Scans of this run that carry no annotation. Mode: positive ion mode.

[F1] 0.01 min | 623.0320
MZ: 623.0315; 558.0153; 541.0057; 540.0030; 478.9810; 477.9851; 475.9895; 457.9784; 455.9810; 415.9655; 413.9684; 393.9620; 373.9554; 353.9458; 351.9484; 331.9428; 289.9295; 269.9206
intensity: 100; 29; 9; 96; 5; 35; 20; 7; 17; 11; 13; 19; 4; 4; 8; 11; 6; 4

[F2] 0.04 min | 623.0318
MZ: 623.0316; 558.0146; 541.0063; 540.0030; 477.9845; 475.9888; 457.9799; 455.9825; 415.9654; 413.9707; 395.9582; 393.9623; 373.9567; 353.9472; 351.9494; 331.9422; 290.9152; 289.9294
intensity: 100; 29; 10; 83; 33; 19; 5; 19; 11; 13; 5; 19; 4; 4; 9; 11; 4; 6

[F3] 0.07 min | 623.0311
MZ: 623.0315; 558.0138; 541.0046; 540.0032; 477.9841; 475.9885; 457.9780; 455.9822; 415.9681; 413.9689; 393.9627; 373.9564; 351.9489; 333.9378; 331.9417; 291.9245; 289.9292; 269.9214
intensity: 100; 27; 9; 88; 33; 16; 5; 16; 11; 12; 20; 4; 7; 4; 9; 4; 6; 4

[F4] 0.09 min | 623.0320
MZ: 623.0319; 558.0147; 541.0092; 540.0036; 478.9810; 477.9851; 475.9894; 457.9767; 455.9828; 415.9661; 413.9690; 395.9580; 393.9622; 391.9649; 373.9556; 351.9490; 333.9386; 331.9424; 290.9122; 289.9303; 287.9326; 125.9618
intensity: 100; 28; 8; 84; 4; 31; 20; 6; 14; 11; 12; 4; 19; 4; 4; 6; 4; 11; 4; 4; 4; 4

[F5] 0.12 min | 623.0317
MZ: 623.0319; 558.0155; 541.0059; 540.0038; 478.9853; 477.9857; 475.9888; 457.9761; 455.9832; 415.9651; 413.9693; 393.9632; 353.9459; 351.9495; 331.9421; 291.9234; 289.9297
intensity: 100; 23; 8; 77; 4; 29; 19; 4; 15; 10; 10; 15; 4; 7; 8; 4; 5

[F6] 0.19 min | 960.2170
MZ: 646.0121; 645.0152; 644.0091; 524.7805; 357.1879; 343.2090; 342.2017; 341.1986; 340.9105; 340.1870; 339.1816; 226.9313; 80.9106
intensity: 6; 16; 100; 3; 7; 5; 10; 65; 4; 14; 45; 3; 6

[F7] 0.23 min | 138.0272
MZ: 138.0273; 136.0112; 127.0210; 125.0187; 123.0247; 120.0154; 110.0286; 110.0022; 104.9895; 97.0439; 96.0117; 95.0359; 94.0310; 93.0222; 92.0147; 80.0126; 79.0040; 77.9970; 64.9984
intensity: 100; 4; 2; 2; 1; 3; 18; 1; 1; 2; 10; 7; 62; 18; 31; 2; 11; 13; 6

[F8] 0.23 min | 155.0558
MZ: 155.0557; 142.0466; 138.0471; 137.0430; 111.0573; 110.0515; 109.0443; 106.9689; 96.0288; 95.0263; 81.0068; 68.0113
intensity: 45; 2; 1; 16; 9; 70; 100; 1; 2; 18; 1; 3

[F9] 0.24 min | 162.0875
MZ: 162.0878; 160.0727; 116.0767; 103.0067; 102.0598; 88.0413; 84.9954; 58.0245
intensity: 100; 11; 18; 6; 26; 7; 6; 5

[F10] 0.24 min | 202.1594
MZ: 202.1590; 200.1041; 184.1472; 146.0904; 128.0803; 124.0922; 123.0868; 110.0648; 103.0617; 102.0582; 88.0365; 85.0291; 84.0456; 82.0274; 81.0347; 76.8897; 62.0195
intensity: 35; 2; 1; 2; 2; 2; 5; 1; 6; 100; 1; 10; 16; 1; 4; 1; 2

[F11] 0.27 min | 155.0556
MZ: 155.0556; 137.0442; 111.0575; 110.0515; 109.0440; 96.0291; 95.0267; 94.0308; 82.0279; 78.9606; 68.0119
intensity: 44; 9; 7; 68; 100; 2; 20; 1; 1; 1; 4

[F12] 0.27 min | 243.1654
MZ: 230.0723; 215.1073; 209.0723; 203.0861; 202.0855; 186.0785; 184.1474; 184.0613; 150.0526; 145.0229; 137.0419; 128.0772; 124.0900; 123.0871; 104.0729; 103.0611; 102.0584; 100.9904; 95.0500; 85.0298; 84.0455; 81.0332
intensity: 9; 4; 3; 2; 15; 19; 6; 3; 3; 10; 6; 10; 4; 40; 3; 5; 100; 2; 3; 4; 7; 13

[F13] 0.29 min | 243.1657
MZ: 243.1625; 230.0711; 209.0681; 202.0870; 186.0773; 184.1482; 151.0623; 150.9466; 145.0221; 143.0684; 137.0432; 128.0769; 124.0899; 123.0869; 110.0305; 103.0632; 102.0585; 100.9900; 95.0519; 85.0294; 84.0458; 81.0344
intensity: 3; 7; 3; 25; 12; 4; 3; 2; 15; 3; 3; 11; 2; 53; 2; 6; 100; 3; 3; 2; 12; 10

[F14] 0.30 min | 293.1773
MZ: 284.1721; 245.1312; 227.1219; 217.1075; 216.1038; 204.1028; 203.0893; 202.0864; 193.1175; 162.0515; 159.0393; 146.0259; 145.0223; 143.0668; 128.0785; 126.0261; 124.0908; 123.0872; 102.0585; 99.0108; 84.0452; 81.0331
intensity: 5; 8; 7; 4; 27; 4; 9; 100; 15; 5; 9; 4; 36; 17; 6; 4; 4; 40; 42; 5; 9; 11

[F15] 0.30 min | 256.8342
MZ: 245.1293; 203.0905; 202.0868; 193.1170; 184.1476; 184.0872; 162.0485; 158.0917; 145.0229; 128.0765; 126.0264; 124.0903; 123.0866; 121.0740; 116.0759; 103.0611; 102.0582; 100.9887; 95.0513; 84.0461; 81.0344; 72.9894
intensity: 5; 8; 85; 6; 7; 4; 5; 12; 53; 11; 5; 12; 74; 5; 43; 10; 100; 6; 8; 22; 30; 5

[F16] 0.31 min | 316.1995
MZ: 316.1991; 217.1052; 216.1030; 184.1475; 176.0684; 159.0397; 144.0377; 128.0780; 124.0908; 123.0869; 119.0548; 116.0766; 115.0080; 103.0615; 102.0585; 99.0111; 95.0512; 87.0083; 85.0289; 84.0451; 81.0336; 79.0175
intensity: 23; 2; 20; 3; 4; 12; 1; 9; 3; 35; 1; 2; 13; 5; 100; 3; 3; 2; 2; 10; 13; 1

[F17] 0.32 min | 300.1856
MZ: 245.1328; 228.1031; 227.1212; 217.1055; 216.1034; 203.0890; 202.0866; 193.1170; 159.0395; 145.0221; 143.0669; 128.0789; 124.0903; 123.0869; 121.0697; 115.0079; 103.0617; 102.0583; 99.0106; 95.0513; 84.0453; 81.0328
intensity: 7; 6; 3; 9; 54; 7; 100; 26; 26; 25; 11; 6; 5; 49; 4; 15; 4; 61; 7; 4; 7; 10

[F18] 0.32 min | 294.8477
MZ: 293.0555; 284.1703; 245.1326; 228.1044; 227.1201; 217.1084; 216.1037; 203.0887; 202.0863; 193.1154; 184.0712; 160.0441; 159.0399; 146.0255; 145.0228; 143.0673; 123.0873; 103.0629; 102.0588; 99.0088; 84.0443; 81.0328
intensity: 18; 8; 9; 6; 7; 5; 49; 10; 100; 11; 5; 5; 26; 6; 38; 26; 54; 7; 54; 8; 11; 12

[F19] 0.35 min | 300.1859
MZ: 228.1059; 216.1019; 202.0861; 197.1098; 193.1170; 185.1071; 173.0723; 159.0408; 157.0754; 145.0219; 143.0662; 133.0722; 123.0872; 121.0695; 115.0078; 107.0533; 105.0367; 102.0580; 99.0092; 95.0518; 84.0451; 81.0346
intensity: 11; 41; 100; 7; 26; 7; 10; 26; 10; 22; 23; 11; 63; 9; 10; 7; 8; 63; 12; 9; 7; 11

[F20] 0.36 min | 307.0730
MZ: 307.0728; 242.0936; 241.0903; 213.0935; 204.0231; 186.0109; 183.9833; 148.0239; 138.0262; 136.0112; 125.0614; 124.0571; 123.0871; 123.0494; 122.0396; 120.0142; 116.0758; 108.0125; 96.0339; 95.0262; 92.9989; 64.9994
intensity: 82; 9; 64; 20; 65; 43; 54; 44; 6; 35; 7; 100; 6; 73; 14; 56; 6; 21; 11; 9; 20; 6

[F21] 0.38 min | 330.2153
MZ: 330.2156; 202.0885; 198.1638; 159.0414; 145.0217; 143.0979; 142.0949; 133.0206; 124.0908; 123.0869; 117.0787; 116.0763; 115.0079; 95.0518; 84.0450; 81.0336; 76.0384
intensity: 14; 2; 2; 2; 2; 1; 13; 2; 3; 34; 6; 100; 13; 3; 8; 9; 1

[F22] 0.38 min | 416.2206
MZ: 389.3133; 284.1718; 247.9923; 232.9099; 228.1026; 226.0094; 216.1019; 203.0930; 202.0864; 162.0491; 159.0408; 145.0216; 123.0870; 123.0513; 115.0084; 102.0582; 93.0382; 81.0350
intensity: 5; 6; 6; 5; 6; 5; 35; 9; 100; 5; 24; 33; 17; 6; 7; 8; 5; 7

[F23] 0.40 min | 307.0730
MZ: 307.0728; 242.0946; 241.0907; 213.0935; 204.0238; 187.0126; 186.0102; 183.9841; 148.0237; 138.0268; 136.0114; 125.0415; 124.0567; 123.0488; 122.0394; 120.0145; 116.0750; 108.0121; 95.0262; 93.0000; 92.0147; 64.9997
intensity: 50; 11; 69; 14; 59; 8; 46; 36; 31; 12; 31; 8; 100; 63; 13; 43; 8; 10; 9; 11; 8; 7

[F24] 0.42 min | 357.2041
MZ: 324.2061; 250.1375; 242.1219; 228.1047; 217.1086; 216.1031; 203.0898; 202.0864; 184.1101; 176.0686; 160.0430; 159.0399; 156.0759; 145.0222; 143.0666; 140.1161; 123.0872; 115.0075; 102.0584; 99.0102; 84.0450; 81.0337
intensity: 10; 23; 6; 4; 9; 100; 8; 53; 6; 6; 5; 38; 5; 12; 39; 4; 32; 9; 6; 9; 4; 6

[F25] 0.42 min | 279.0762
MZ: 279.0760; 214.0976; 213.0932; 206.0195; 205.0242; 204.0227; 188.0094; 187.0113; 186.0106; 157.9833; 156.9882; 155.9852; 125.0591; 124.0571; 123.0484; 122.0410; 110.0288; 108.0123; 95.0266; 93.0211; 92.0149; 64.9994
intensity: 23; 2; 28; 3; 5; 77; 2; 3; 50; 2; 5; 68; 7; 100; 3; 9; 2; 51; 3; 2; 23; 2

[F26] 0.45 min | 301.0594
MZ: 301.0601; 279.0750; 239.1630; 226.0091; 215.1051; 213.0948; 204.0223; 198.0337; 181.0254; 180.0225; 162.0107; 155.9876; 147.0900; 146.0401; 145.0733; 145.0349; 124.0573; 123.0857; 108.0115; 105.0354; 93.0219; 92.0117
intensity: 100; 9; 5; 13; 7; 7; 9; 18; 5; 17; 9; 11; 6; 5; 7; 13; 12; 5; 16; 6; 7; 5

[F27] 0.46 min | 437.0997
MZ: 392.1433; 372.0632; 371.0615; 353.0477; 336.0397; 335.0370; 318.0317; 317.0261; 307.0548; 301.0600; 298.0509; 281.0734; 280.0803; 279.0768; 213.0939; 205.0229; 204.0238; 186.0107; 157.0580; 155.9858; 124.0573; 108.0127
intensity: 5; 12; 78; 27; 6; 35; 4; 24; 9; 13; 12; 5; 17; 100; 6; 5; 40; 21; 10; 23; 18; 8

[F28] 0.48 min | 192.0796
MZ: 192.0798; 182.0539; 181.0505; 174.0679; 164.0450; 151.0684; 150.0648; 149.0563; 148.0488; 139.0352; 135.0341; 134.0315; 132.0524; 131.0443; 122.0301; 120.0506; 117.0265; 109.0521; 108.0486; 107.0406; 106.0330; 92.0156
intensity: 100; 2; 16; 5; 4; 4; 50; 12; 1; 1; 2; 29; 2; 1; 5; 1; 1; 1; 16; 10; 7; 1

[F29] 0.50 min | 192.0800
MZ: 192.0800; 182.0558; 181.0506; 174.0675; 164.0457; 151.0682; 150.0648; 149.0571; 148.0488; 139.0351; 135.0341; 134.0317; 132.0530; 131.0432; 130.0360; 122.0674; 122.0300; 117.0257; 109.0506; 108.0484; 107.0401; 106.0327
intensity: 100; 1; 16; 6; 5; 4; 56; 13; 1; 2; 2; 30; 3; 1; 1; 1; 6; 1; 1; 19; 11; 6

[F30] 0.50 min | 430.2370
MZ: 430.2368; 242.1208; 218.1080; 217.1065; 216.1032; 176.0686; 160.0433; 159.0397; 124.0896; 123.0872; 115.0079; 102.0581; 99.0106; 84.0452; 81.0339
intensity: 11; 6; 2; 11; 100; 4; 3; 33; 1; 16; 11; 6; 4; 2; 3

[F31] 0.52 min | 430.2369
MZ: 430.2362; 298.1882; 242.1215; 218.1090; 217.1069; 216.1033; 176.0669; 160.0436; 159.0398; 144.0371; 124.0905; 123.0868; 115.0079; 102.0585; 99.0108; 84.0443; 81.0329
intensity: 10; 1; 6; 1; 12; 100; 3; 3; 33; 2; 2; 15; 10; 6; 5; 1; 2

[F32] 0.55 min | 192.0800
MZ: 192.0801; 182.0522; 181.0511; 174.0672; 164.0441; 151.0696; 150.0648; 149.0564; 139.0334; 135.0313; 134.0308; 132.0511; 131.0490; 122.0295; 109.0510; 108.0490; 107.0410; 107.0181; 106.0320; 105.0359; 87.0092; 84.9238
intensity: 100; 2; 21; 6; 6; 5; 61; 14; 4; 3; 39; 3; 2; 7; 3; 26; 12; 2; 12; 2; 2; 2

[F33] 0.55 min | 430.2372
MZ: 430.2364; 367.1786; 343.1153; 242.1210; 218.1046; 217.1069; 216.1038; 201.1071; 177.0759; 176.0660; 160.0456; 159.0395; 128.0789; 123.0862; 115.0072; 102.0589; 99.0122
intensity: 11; 1; 1; 10; 4; 12; 100; 1; 2; 3; 2; 34; 2; 12; 8; 8; 7

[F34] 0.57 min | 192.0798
MZ: 192.0802; 181.0508; 174.0668; 169.0101; 167.0291; 164.0454; 152.9946; 151.9987; 151.0692; 150.9990; 150.0641; 149.0571; 149.0172; 135.0149; 134.0311; 132.9851; 132.0516; 122.0300; 108.0489; 107.0414; 107.0151; 106.0338
intensity: 100; 20; 7; 18; 6; 8; 5; 4; 5; 10; 67; 13; 4; 4; 40; 6; 4; 7; 26; 5; 4; 5

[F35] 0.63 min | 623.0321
MZ: 623.0317; 558.0148; 541.0069; 540.0038; 477.9844; 475.9885; 457.9784; 455.9824; 415.9653; 413.9693; 395.9584; 393.9625; 373.9569; 353.9456; 351.9511; 331.9429; 289.9286
intensity: 100; 28; 10; 82; 30; 18; 6; 16; 12; 9; 4; 15; 4; 4; 7; 11; 6

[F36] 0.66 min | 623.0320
MZ: 623.0315; 558.0146; 541.0040; 540.0036; 478.9838; 477.9844; 475.9878; 457.9796; 455.9839; 415.9649; 413.9705; 395.9572; 393.9621; 353.9448; 351.9489; 331.9397; 290.9127; 289.9290
intensity: 100; 25; 9; 83; 4; 32; 16; 5; 14; 12; 12; 4; 15; 4; 6; 9; 4; 6

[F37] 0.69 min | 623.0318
MZ: 623.0320; 558.0156; 541.0054; 540.0035; 477.9850; 475.9896; 457.9798; 455.9825; 415.9641; 413.9688; 395.9577; 393.9619; 353.9445; 351.9494; 333.9366; 331.9421; 289.9318
intensity: 100; 28; 12; 84; 31; 16; 5; 17; 10; 10; 4; 17; 4; 6; 4; 9; 5

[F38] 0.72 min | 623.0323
MZ: 623.0318; 558.0159; 541.0056; 540.0035; 478.9836; 477.9853; 475.9883; 457.9766; 455.9822; 415.9655; 413.9705; 395.9558; 393.9626; 351.9496; 331.9414; 289.9300
intensity: 100; 27; 9; 83; 4; 34; 15; 6; 17; 12; 12; 4; 14; 7; 8; 5

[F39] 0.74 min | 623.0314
MZ: 623.0320; 558.0156; 541.0082; 540.0030; 478.9829; 477.9847; 475.9893; 457.9785; 455.9816; 415.9659; 413.9698; 393.9623; 353.9443; 351.9483; 333.9364; 331.9423; 289.9293
intensity: 100; 26; 10; 79; 4; 30; 17; 6; 15; 11; 13; 17; 4; 7; 4; 8; 5

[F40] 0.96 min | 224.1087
MZ: 224.1091; 209.0821; 196.0711; 195.0666; 194.0598; 182.0921; 153.0495; 152.0802; 151.0692; 150.0642; 149.0569; 137.0872; 137.0671; 122.0673; 119.0535; 111.0520; 110.0672; 109.0709; 109.0338; 108.0479; 91.0209; 84.9246
intensity: 100; 2; 3; 45; 17; 3; 2; 13; 4; 42; 5; 2; 2; 2; 3; 4; 7; 3; 4; 4; 2; 2

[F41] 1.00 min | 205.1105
MZ: 205.1099; 194.0483; 194.0140; 193.0489; 178.9427; 178.0975; 164.0786; 151.0001; 137.0025; 132.9887; 130.9739; 130.9532; 130.9047; 128.9924; 116.9707; 105.0411; 92.9769; 84.9210; 79.0133; 73.0459; 73.0360; 72.0429
intensity: 36; 12; 6; 6; 6; 54; 6; 5; 8; 8; 11; 5; 6; 6; 6; 8; 7; 16; 6; 5; 6; 100

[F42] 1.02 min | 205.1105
MZ: 205.1101; 198.0610; 181.8744; 178.9436; 178.0966; 176.0636; 176.0346; 158.0183; 148.0506; 140.9920; 132.9884; 130.9758; 128.0350; 116.9076; 116.0204; 114.8869; 109.9990; 109.0158; 105.0064; 102.9104; 84.9249; 72.0433
intensity: 10; 8; 6; 8; 41; 9; 6; 12; 8; 6; 6; 8; 7; 7; 6; 7; 7; 6; 7; 6; 17; 100

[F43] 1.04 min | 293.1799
MZ: 275.1138; 258.1046; 257.1013; 249.1021; 248.0998; 239.0910; 231.0895; 230.0873; 220.1126; 213.0770; 212.0750; 211.1073; 202.1036; 195.0720; 194.0627; 193.0998; 189.0574; 175.0435; 157.0284; 156.1104; 114.0619; 72.0428
intensity: 8; 6; 19; 6; 88; 14; 10; 100; 10; 10; 63; 5; 21; 4; 44; 9; 6; 4; 5; 7; 6; 53

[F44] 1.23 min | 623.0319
MZ: 623.0319; 558.0149; 541.0063; 540.0035; 478.9836; 477.9845; 475.9879; 457.9804; 455.9818; 415.9649; 413.9705; 395.9607; 393.9627; 353.9449; 351.9494; 331.9447; 329.9455; 289.9299; 269.9214
intensity: 100; 31; 10; 93; 5; 36; 17; 7; 20; 13; 14; 4; 20; 4; 8; 11; 4; 7; 4

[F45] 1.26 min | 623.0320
MZ: 623.0317; 559.0179; 558.0156; 541.0044; 540.0034; 478.9814; 477.9852; 475.9892; 457.9778; 455.9805; 415.9659; 413.9693; 395.9578; 393.9617; 353.9448; 351.9501; 333.9380; 331.9433; 329.9450; 290.9138; 289.9300
intensity: 100; 4; 30; 10; 88; 4; 35; 19; 5; 18; 11; 13; 4; 18; 4; 8; 4; 9; 4; 4; 7

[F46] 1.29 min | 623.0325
MZ: 623.0322; 559.0176; 558.0135; 541.0058; 540.0033; 478.9800; 477.9838; 475.9907; 457.9769; 455.9803; 415.9659; 413.9688; 395.9558; 393.9621; 353.9475; 351.9504; 333.9384; 331.9423; 290.9123; 289.9273; 269.9225
intensity: 100; 4; 27; 13; 85; 4; 34; 20; 4; 14; 11; 12; 5; 23; 4; 8; 4; 10; 4; 5; 4

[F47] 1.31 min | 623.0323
MZ: 623.0323; 558.0145; 541.0058; 540.0037; 477.9859; 475.9884; 457.9784; 455.9831; 415.9658; 413.9685; 395.9574; 393.9635; 353.9443; 351.9527; 333.9397; 331.9413; 290.9150; 289.9278; 125.9615
intensity: 100; 26; 9; 91; 29; 19; 6; 19; 14; 12; 4; 20; 5; 6; 4; 10; 5; 6; 5

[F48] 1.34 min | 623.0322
MZ: 623.0320; 559.0184; 558.0164; 541.0060; 540.0037; 478.9854; 477.9846; 475.9890; 457.9771; 455.9808; 415.9661; 413.9693; 393.9617; 373.9556; 351.9475; 331.9435; 329.9466; 289.9282
intensity: 100; 5; 32; 10; 89; 4; 30; 21; 6; 14; 12; 10; 19; 4; 7; 11; 4; 5

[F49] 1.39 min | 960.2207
MZ: 645.0148; 644.0106; 358.2008; 357.1974; 353.1647; 343.2036; 342.2011; 342.1748; 341.1982; 341.1619; 340.1864; 339.1817
intensity: 14; 100; 6; 16; 5; 7; 8; 6; 41; 5; 27; 65

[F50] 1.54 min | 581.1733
MZ: 581.1725; 458.0888; 411.1258; 410.1212; 397.1485; 396.1395; 394.1255; 353.0975; 346.1537; 335.0861; 330.1576; 304.1203; 303.0746; 291.0735; 289.1305; 239.1116; 226.1026; 225.0948; 213.0935; 204.0222; 184.0622; 124.0575
intensity: 32; 44; 32; 100; 13; 13; 48; 10; 22; 15; 26; 13; 11; 17; 21; 60; 12; 63; 12; 22; 18; 21

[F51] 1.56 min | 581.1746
MZ: 581.1716; 458.0864; 411.1268; 410.1198; 396.1410; 395.1290; 394.1231; 353.0960; 347.1588; 346.1553; 330.1607; 303.0757; 291.0786; 289.1291; 239.1112; 226.1006; 225.0934; 213.0966; 204.0220; 184.0633; 124.0566; 118.0347
intensity: 19; 24; 30; 100; 20; 20; 50; 11; 12; 11; 35; 15; 18; 37; 43; 20; 47; 13; 19; 13; 20; 17

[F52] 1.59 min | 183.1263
MZ: 177.9564; 176.9549; 152.9261; 140.9307; 128.0331; 122.9195; 118.9109; 113.9321; 97.9361; 96.9878; 73.0471; 72.0428
intensity: 3; 15; 3; 5; 4; 3; 4; 14; 13; 4; 8; 100

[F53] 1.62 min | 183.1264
MZ: 176.9579; 176.9425; 148.9474; 122.9181; 118.9112; 113.9329; 101.9137; 97.9365; 95.9406; 74.9147; 72.0434
intensity: 7; 5; 7; 8; 8; 20; 6; 20; 5; 5; 100

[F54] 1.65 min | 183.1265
MZ: 176.9547; 159.9418; 158.9474; 150.9302; 141.9310; 140.9285; 122.9181; 113.9316; 97.9355; 84.9231; 73.0481; 72.0427
intensity: 4; 8; 5; 5; 5; 5; 7; 27; 17; 12; 10; 100

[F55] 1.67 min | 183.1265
MZ: 176.9594; 141.9306; 134.9153; 122.9180; 118.9125; 113.9319; 101.9164; 97.9347; 96.9045; 91.0189; 84.9229; 73.0449; 72.9006; 72.0426
intensity: 12; 5; 6; 5; 6; 18; 6; 24; 7; 9; 12; 8; 6; 100

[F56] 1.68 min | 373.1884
MZ: 373.1903; 371.1802; 353.9601; 315.1482; 291.9236; 276.9745; 252.8747; 247.9213; 235.9607; 234.8414; 204.8660; 181.7839; 119.0551
intensity: 100; 12; 7; 5; 5; 8; 6; 7; 5; 5; 5; 5; 8

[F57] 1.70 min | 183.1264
MZ: 176.9573; 159.9435; 158.9422; 148.9490; 140.9292; 131.9428; 130.9381; 118.9116; 115.0238; 113.9338; 102.9382; 100.8996; 99.9024; 97.9343; 84.9233; 73.0442; 72.0423
intensity: 11; 8; 5; 5; 4; 5; 7; 12; 6; 20; 8; 7; 6; 28; 8; 12; 100

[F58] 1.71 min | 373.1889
MZ: 373.1898; 371.1806; 331.9554; 297.9779; 294.9109; 289.9017; 239.0737; 191.9402; 161.0678; 131.0557
intensity: 100; 7; 3; 7; 2; 3; 3; 3; 3; 3

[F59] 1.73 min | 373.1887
MZ: 373.1899; 371.1741; 357.2009; 355.1742; 313.1901; 250.9629; 248.8911; 247.9154; 246.9100; 245.9174; 229.9055; 222.9633; 148.9858; 137.0292; 100.9379
intensity: 100; 12; 3; 3; 4; 3; 3; 5; 3; 3; 3; 3; 3; 4; 7

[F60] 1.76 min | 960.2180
MZ: 662.7741; 645.0123; 644.0101; 567.8790; 357.1941; 343.2091; 342.2034; 341.1967; 340.1982; 339.1813; 288.9115; 205.1061
intensity: 4; 15; 100; 4; 9; 6; 4; 62; 8; 69; 5; 5

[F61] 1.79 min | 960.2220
MZ: 645.0083; 644.0094; 358.1950; 357.1955; 343.2154; 343.1749; 342.1972; 341.1989; 340.1880; 339.1827
intensity: 15; 100; 7; 16; 15; 5; 10; 76; 11; 73

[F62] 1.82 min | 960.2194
MZ: 645.0147; 644.0129; 622.7742; 358.1964; 357.1940; 343.2097; 342.1995; 341.1985; 340.1879; 339.1824; 226.9321; 205.1096
intensity: 14; 100; 4; 5; 15; 5; 12; 53; 13; 51; 8; 6

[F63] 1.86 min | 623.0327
MZ: 623.0316; 558.0146; 541.0068; 540.0033; 478.9789; 477.9845; 475.9884; 457.9765; 455.9812; 415.9646; 413.9694; 393.9631; 353.9442; 351.9489; 331.9411; 291.9239; 289.9289; 267.9258
intensity: 100; 29; 11; 87; 5; 34; 18; 6; 17; 14; 15; 23; 5; 8; 10; 4; 6; 4

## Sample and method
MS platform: maXis
Study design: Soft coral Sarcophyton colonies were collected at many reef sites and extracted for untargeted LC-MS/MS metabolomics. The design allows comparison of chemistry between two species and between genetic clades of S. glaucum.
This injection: run type: blank; method: C18 reverse phase, ESI positive, maXis
Data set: Sarcophyton coral samples from Palau
